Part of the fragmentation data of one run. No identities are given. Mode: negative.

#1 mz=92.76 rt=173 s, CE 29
[92.72,100]
[72.06,1]

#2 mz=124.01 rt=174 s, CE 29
[61.62,100]
[79.57,77]
[123.88,28]
[104.86,10]
[103.85,5]
[92.02,2]
[105.83,2]
[92.98,2]
[59.76,1]
[91.11,1]

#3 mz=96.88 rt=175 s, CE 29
[96.71,100]
[52.71,4]

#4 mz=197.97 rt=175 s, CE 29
[180.89,100]
[198.05,2]
[182.00,2]
[71.87,2]

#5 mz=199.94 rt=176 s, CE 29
[182.93,100]
[181.92,29]
[200.03,3]
[71.77,2]
[180.94,1]

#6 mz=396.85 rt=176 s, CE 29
[197.86,100]
[181.07,2]

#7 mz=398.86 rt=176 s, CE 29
[197.92,100]
[198.92,74]
[199.89,30]
[180.89,2]

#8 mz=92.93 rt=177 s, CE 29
[92.80,100]
[72.96,1]
[61.90,1]

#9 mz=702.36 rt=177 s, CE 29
[670.30,100]
[626.40,73]
[519.32,43]
[684.27,35]
[487.35,30]
[671.28,28]
[627.39,21]
[685.27,10]
[520.40,8]
[608.40,6]

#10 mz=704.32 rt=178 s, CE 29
[670.35,100]
[671.33,94]
[626.45,71]
[627.39,64]
[519.42,38]
[685.32,34]
[684.26,32]
[487.30,31]
[520.30,27]
[672.35,20]

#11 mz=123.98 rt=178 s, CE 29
[61.61,100]
[79.63,65]
[123.81,29]
[104.89,9]
[104.04,3]
[78.14,3]
[105.69,2]
[91.69,1]
[90.86,1]

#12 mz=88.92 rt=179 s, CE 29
[88.68,100]
[74.89,1]
[70.94,1]

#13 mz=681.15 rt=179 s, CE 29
[519.06,100]
[357.23,9]

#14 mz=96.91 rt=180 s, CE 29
[96.72,100]
[52.70,2]

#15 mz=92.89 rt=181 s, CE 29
[92.80,100]
[91.96,16]

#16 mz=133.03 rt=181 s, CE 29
[132.95,100]
[114.90,6]
[88.87,1]
[100.86,1]

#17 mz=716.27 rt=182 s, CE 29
[684.31,100]
[608.51,3]
[640.48,1]
[652.33,1]

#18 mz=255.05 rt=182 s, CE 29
[239.97,100]
[255.11,49]
[212.00,32]
[240.97,15]
[211.01,6]
[213.10,5]
[237.11,3]
[228.99,1]
[197.13,1]

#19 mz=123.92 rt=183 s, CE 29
[61.79,100]
[79.63,70]
[123.85,31]
[104.85,7]
[103.87,3]
[91.76,2]
[92.79,2]
[59.81,2]
[105.79,2]
[88.88,2]

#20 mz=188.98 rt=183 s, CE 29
[144.78,100]

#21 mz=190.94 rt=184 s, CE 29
[146.88,100]
[145.91,13]
[144.76,3]
[147.90,2]

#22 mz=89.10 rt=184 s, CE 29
[88.76,100]
[87.77,9]

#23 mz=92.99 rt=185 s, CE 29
[92.81,100]
[61.90,1]
[76.92,1]

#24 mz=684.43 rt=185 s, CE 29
[608.42,100]
[652.24,29]
[609.37,28]
[653.26,8]
[640.40,6]
[641.46,3]
[656.32,2]
[666.39,2]

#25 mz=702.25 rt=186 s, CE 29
[626.44,100]
[670.27,82]
[684.22,33]
[487.32,31]
[519.36,27]
[671.27,8]
[517.43,4]
[608.42,4]
[627.44,4]
[582.29,3]

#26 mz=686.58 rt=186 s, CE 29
[654.31,100]
[655.35,34]
[610.27,4]
[609.43,3]
[611.34,1]
[653.17,1]

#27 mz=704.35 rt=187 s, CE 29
[627.42,100]
[671.30,88]
[685.39,39]
[488.29,24]
[628.35,23]
[672.27,20]
[520.27,18]
[487.29,10]
[626.55,10]
[686.34,9]

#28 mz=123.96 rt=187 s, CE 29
[61.67,100]
[79.71,65]
[123.89,34]
[79.04,21]
[104.90,9]
[103.92,5]
[91.89,3]
[59.74,3]
[94.93,1]
[105.91,1]

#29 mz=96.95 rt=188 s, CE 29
[96.71,100]
[52.69,2]

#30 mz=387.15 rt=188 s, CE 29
[160.86,100]
[178.90,56]
[207.00,53]
[224.93,51]
[142.91,14]
[158.98,7]
[118.80,5]
[189.03,5]
[112.97,5]
[369.03,4]

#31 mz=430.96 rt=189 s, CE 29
[387.23,100]
[385.08,15]
[215.11,14]
[409.39,6]
[131.17,5]
[412.24,4]
[311.34,3]
[373.26,3]
[414.45,3]
[314.13,3]

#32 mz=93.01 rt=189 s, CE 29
[92.77,100]
[73.07,1]

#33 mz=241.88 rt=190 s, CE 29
[224.94,100]
[225.95,3]

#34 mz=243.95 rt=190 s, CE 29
[226.88,100]
[225.87,9]
[227.91,4]

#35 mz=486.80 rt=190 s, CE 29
[242.00,100]
[243.92,77]
[243.19,18]
[224.94,5]
[226.90,4]

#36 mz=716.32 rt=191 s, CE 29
[684.35,100]
[685.33,32]
[517.31,7]
[698.37,7]
[640.34,7]
[518.41,3]
[641.41,3]
[519.33,2]
[666.24,2]
[672.33,2]

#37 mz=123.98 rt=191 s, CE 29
[61.71,100]
[79.60,79]
[123.76,50]
[105.00,10]
[104.34,5]
[59.71,4]
[90.76,4]
[91.75,3]
[96.80,2]
[94.84,1]

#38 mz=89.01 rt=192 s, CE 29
[88.69,100]
[87.72,12]

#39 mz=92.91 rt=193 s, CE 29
[92.81,100]
[72.05,1]
[90.91,1]
[73.90,1]

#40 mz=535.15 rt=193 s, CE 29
[503.27,100]
[517.37,8]
[435.31,2]
[504.28,2]

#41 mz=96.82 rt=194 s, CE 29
[96.63,100]
[52.76,3]

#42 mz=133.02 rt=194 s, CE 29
[132.97,100]
[114.88,8]
[88.85,1]

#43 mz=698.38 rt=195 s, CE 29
[666.42,100]
[667.36,29]

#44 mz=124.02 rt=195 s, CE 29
[61.72,100]
[79.65,63]
[123.79,35]
[104.97,6]
[92.78,3]
[91.80,3]
[90.76,2]
[59.90,2]
[103.86,1]
[105.67,1]

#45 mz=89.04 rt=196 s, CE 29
[88.84,100]
[88.01,16]

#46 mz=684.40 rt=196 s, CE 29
[608.39,100]
[609.44,32]
[652.30,29]
[640.38,13]
[653.30,9]
[641.50,2]
[666.42,2]
[656.34,2]
[667.30,1]

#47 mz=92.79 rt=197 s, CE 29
[92.85,100]
[91.86,16]

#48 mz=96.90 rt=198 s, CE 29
[96.63,100]
[52.75,3]

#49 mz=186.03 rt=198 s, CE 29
[166.89,100]
[147.95,41]
[167.90,39]
[123.91,39]
[124.83,37]
[146.99,28]
[140.92,26]
[165.76,24]
[91.74,18]
[115.91,15]

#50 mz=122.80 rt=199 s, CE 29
[122.75,100]
[59.79,6]
[103.71,5]
[58.73,5]
[77.89,3]
[93.88,3]
[102.14,1]
[61.90,1]
[91.88,1]

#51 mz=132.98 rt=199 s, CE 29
[132.82,100]
[114.96,9]
[88.79,1]
[100.86,1]

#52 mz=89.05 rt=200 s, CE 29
[88.85,100]
[87.91,14]

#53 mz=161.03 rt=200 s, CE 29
[116.70,100]
[130.83,44]
[132.77,25]
[100.78,20]
[112.84,20]
[96.88,16]
[161.15,15]
[142.96,11]
[88.82,10]
[72.79,10]

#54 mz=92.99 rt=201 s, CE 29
[92.91,100]
[91.85,11]

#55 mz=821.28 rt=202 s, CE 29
[698.36,100]
[666.40,4]
[789.35,3]
[803.56,1]

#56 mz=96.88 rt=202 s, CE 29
[96.65,100]
[52.71,4]

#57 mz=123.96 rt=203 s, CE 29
[61.59,100]
[79.70,55]
[123.73,42]
[79.10,19]
[104.83,8]
[59.88,3]
[91.88,3]
[95.72,3]
[90.88,2]
[96.77,2]

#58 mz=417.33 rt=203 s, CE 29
[246.99,100]
[186.99,94]
[261.09,90]
[172.93,89]
[262.09,12]
[124.93,11]
[248.09,9]
[188.08,8]
[174.06,6]
[169.06,3]

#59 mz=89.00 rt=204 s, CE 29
[88.74,100]
[58.89,1]

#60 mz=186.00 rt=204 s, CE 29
[166.98,100]
[167.98,53]
[146.90,47]
[148.04,45]
[123.96,42]
[124.90,41]
[91.82,26]
[140.92,23]
[165.96,23]
[115.94,19]

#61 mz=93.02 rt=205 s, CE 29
[92.76,100]
[60.89,1]

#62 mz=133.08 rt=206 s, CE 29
[132.83,100]
[114.87,9]
[88.90,2]
[86.88,1]
[87.88,1]

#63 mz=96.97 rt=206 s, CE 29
[96.66,100]
[52.75,3]

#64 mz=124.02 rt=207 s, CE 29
[61.63,100]
[79.74,70]
[123.90,46]
[79.08,16]
[104.93,8]
[78.24,6]
[59.80,4]
[103.87,3]
[96.91,3]
[91.79,2]

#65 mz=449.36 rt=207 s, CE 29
[240.98,100]
[257.00,68]
[238.96,23]
[242.02,8]
[257.92,5]
[259.10,3]
[211.00,2]
[166.87,1]
[138.86,1]

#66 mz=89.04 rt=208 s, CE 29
[88.78,100]
[70.97,1]

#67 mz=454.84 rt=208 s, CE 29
[411.31,100]
[321.37,69]
[395.30,65]
[410.23,62]
[337.12,58]
[281.45,53]
[423.60,53]
[391.55,41]
[373.40,38]
[425.37,38]

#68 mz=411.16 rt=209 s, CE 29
[220.82,100]
[160.73,61]
[148.93,16]
[189.12,9]
[142.99,8]
[202.95,7]
[130.70,5]
[146.88,3]
[350.88,2]
[124.91,1]

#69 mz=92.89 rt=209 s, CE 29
[92.69,100]

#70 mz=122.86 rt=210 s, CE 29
[122.89,100]
[90.73,7]
[58.66,4]
[92.89,4]
[103.73,3]
[59.89,2]
[104.95,2]
[93.93,1]
[107.90,1]
[108.90,1]

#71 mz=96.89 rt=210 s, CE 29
[96.66,100]
[52.79,3]
[52.01,1]

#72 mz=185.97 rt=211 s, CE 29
[166.91,100]
[165.98,56]
[167.94,52]
[147.95,50]
[146.99,44]
[140.97,40]
[125.01,35]
[123.89,32]
[91.85,24]
[92.89,21]

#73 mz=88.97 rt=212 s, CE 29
[88.71,100]
[70.94,1]
[58.92,1]

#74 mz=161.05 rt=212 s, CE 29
[116.82,100]
[130.81,47]
[132.92,28]
[161.05,20]
[88.83,19]
[112.85,16]
[143.01,15]
[72.85,13]
[100.82,13]
[82.83,8]

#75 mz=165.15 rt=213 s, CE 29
[146.87,100]
[137.00,76]
[148.77,64]
[120.97,58]
[132.85,53]
[164.89,46]
[92.86,45]
[133.89,30]
[100.80,28]
[101.92,24]

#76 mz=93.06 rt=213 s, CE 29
[92.76,100]
[91.84,11]

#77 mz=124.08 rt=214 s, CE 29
[61.69,100]
[79.59,76]
[123.83,45]
[104.87,7]
[59.73,4]
[91.97,3]
[103.77,3]
[91.03,3]
[96.74,3]
[80.97,2]

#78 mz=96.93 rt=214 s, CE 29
[96.69,100]
[52.73,3]

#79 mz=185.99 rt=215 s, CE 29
[166.94,100]
[167.93,49]
[125.00,49]
[146.83,46]
[147.99,43]
[140.94,40]
[165.81,35]
[123.91,35]
[90.91,33]
[92.87,22]

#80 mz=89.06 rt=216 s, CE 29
[88.79,100]
[75.93,1]

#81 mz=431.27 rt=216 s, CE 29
[261.01,100]
[187.01,86]
[262.01,13]
[188.10,8]
[412.34,6]
[124.80,4]
[413.37,4]
[242.97,1]
[169.02,1]
[125.84,1]

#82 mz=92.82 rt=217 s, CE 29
[92.76,100]
[73.89,1]
[59.89,1]
[89.93,1]

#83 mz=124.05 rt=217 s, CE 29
[61.83,100]
[79.65,78]
[123.81,47]
[104.72,11]
[107.84,6]
[90.73,5]
[59.89,5]
[91.84,5]
[96.90,4]
[78.40,4]

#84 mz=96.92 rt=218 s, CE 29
[96.71,100]
[52.68,3]
[66.99,1]

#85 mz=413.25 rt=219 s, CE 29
[353.16,100]
[371.13,2]

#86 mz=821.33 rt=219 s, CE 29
[789.34,100]
[698.35,64]
[517.38,29]
[790.39,18]
[686.34,9]
[803.33,7]
[685.22,3]
[518.37,3]
[666.32,3]
[654.40,3]

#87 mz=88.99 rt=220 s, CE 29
[88.72,100]
[74.88,1]
[70.88,1]
[75.92,1]

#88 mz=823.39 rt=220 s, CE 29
[698.48,100]
[699.36,49]
[789.32,8]
[700.36,7]
[803.48,6]
[790.40,5]
[804.45,3]
[666.48,2]
[667.39,2]
[517.36,2]

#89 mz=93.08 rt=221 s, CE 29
[92.72,100]
[91.77,9]

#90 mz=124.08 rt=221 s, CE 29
[61.79,100]
[124.05,67]
[79.83,52]
[79.11,26]
[104.91,12]
[90.84,5]
[59.77,4]
[91.58,3]
[103.84,3]
[92.73,3]

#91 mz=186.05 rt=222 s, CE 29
[166.92,100]
[167.92,51]
[124.86,50]
[147.97,44]
[146.98,40]
[165.80,37]
[123.90,36]
[91.95,24]
[140.92,22]
[92.87,21]

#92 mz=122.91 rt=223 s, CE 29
[122.82,100]
[59.75,4]
[77.81,2]
[103.79,2]
[105.01,2]
[90.65,2]
[93.97,1]
[58.92,1]

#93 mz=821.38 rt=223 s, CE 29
[698.29,100]
[803.29,32]
[699.34,25]
[804.39,8]
[657.49,6]
[771.34,6]
[666.32,5]
[656.43,4]
[789.37,4]
[772.52,3]

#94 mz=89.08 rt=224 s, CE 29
[88.83,100]
[87.99,15]

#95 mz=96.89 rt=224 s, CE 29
[96.64,100]
[52.72,2]

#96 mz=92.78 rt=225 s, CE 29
[92.72,100]
[61.93,1]

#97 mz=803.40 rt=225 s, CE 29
[771.44,100]
[772.44,36]
[727.40,10]
[728.39,4]
[759.41,4]
[760.45,1]

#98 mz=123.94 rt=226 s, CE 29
[61.65,100]
[79.56,95]
[123.90,85]
[104.38,6]
[90.64,4]
[104.99,4]
[92.79,2]
[59.42,1]
[91.90,1]

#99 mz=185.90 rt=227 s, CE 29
[166.90,100]
[147.89,44]
[167.96,38]
[140.89,37]
[147.02,33]
[166.03,33]
[91.71,30]
[123.83,28]
[124.86,27]
[92.88,17]

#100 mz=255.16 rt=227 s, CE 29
[255.23,100]
[210.86,76]
[237.10,49]
[236.14,27]
[241.97,17]
[212.00,13]
[248.72,12]
[197.06,11]
[223.07,11]
[195.08,10]

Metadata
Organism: Nicotiana tabacum
Preparation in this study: Lyophilized leaf (6 mg) extracted in methanol with recovery standards on a MicroLab STAR system; split for LC and GC. LC-MS on Thermo LTQ in positive and negative ion modes.
Sample: strain: White Burley; method: LC-MS negative ion mode, Thermo LTQ; material: leaf
Data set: M-CMV infected Nicotiana tabacum
